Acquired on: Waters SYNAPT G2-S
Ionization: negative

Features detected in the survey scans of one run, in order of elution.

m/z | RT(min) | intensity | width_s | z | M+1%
134.9882 | 6.35 | 6.4e2 | 9 | - | -
523.7778 | 6.35 | 1.9e2 | 4 | - | -
158.9796 | 6.36 | 4.2e2 | 9 | - | -
156.8946 | 6.36 | 3.0e2 | 26 | - | -
281.0133 | 6.36 | 2.7e2 | 8 | - | -
392.8530 | 6.36 | 1.9e2 | 12 | - | -
589.7689 | 6.36 | 1.7e2 | 8 | - | -
207.0113 | 6.36 | 1.5e2 | 17 | - | -
152.9048 | 6.38 | 4.0e2 | 11 | - | -
250.9879 | 6.38 | 3.1e2 | 14 | - | -
309.8689 | 6.38 | 1.6e2 | 10 | - | -
194.9263 | 6.38 | 1.6e2 | 11 | - | -
150.9172 | 6.40 | 6.1e2 | 18 | - | -
188.9497 | 6.40 | 4.5e2 | 29 | - | -
498.7905 | 6.40 | 4.2e2 | 7 | - | -
408.8262 | 6.40 | 3.8e2 | 23 | - | -
362.8774 | 6.40 | 2.7e2 | 17 | - | -
236.9326 | 6.40 | 2.6e2 | 10 | - | -
121.0295 | 6.40 | 1.9e2 | 15 | - | -
266.9600 | 6.42 | 4.8e2 | 14 | - | -
291.8863 | 6.42 | 3.5e2 | 29 | - | -
309.9660 | 6.42 | 2.1e2 | 13 | - | -
83.0247 | 6.42 | 2.0e2 | 10 | - | -
215.8688 | 6.42 | 1.4e2 | 9 | - | -
96.9601 | 6.44 | 6.5e2 | 9 | - | -
285.9099 | 6.44 | 3.6e2 | 6 | - | -
241.8846 | 6.44 | 3.4e2 | 9 | - | -
225.8976 | 6.44 | 2.2e2 | 21 | - | -
356.8365 | 6.44 | 1.6e2 | 11 | - | -
333.8944 | 6.44 | 1.4e2 | 12 | - | -
304.9123 | 6.46 | 4.5e2 | 11 | - | -
328.8878 | 6.46 | 2.6e2 | 19 | - | -
264.8752 | 6.46 | 2.2e2 | 7 | - | -
171.1051 | 6.46 | 2.2e2 | 15 | - | -
324.8656 | 6.46 | 2.1e2 | 6 | - | -
278.8998 | 6.46 | 1.9e2 | 9 | - | -
359.8747 | 6.46 | 1.9e2 | 14 | - | -
350.8631 | 6.46 | 1.9e2 | 9 | - | -
275.9069 | 6.46 | 1.8e2 | 10 | - | -
129.9764 | 6.46 | 1.6e2 | 7 | - | -
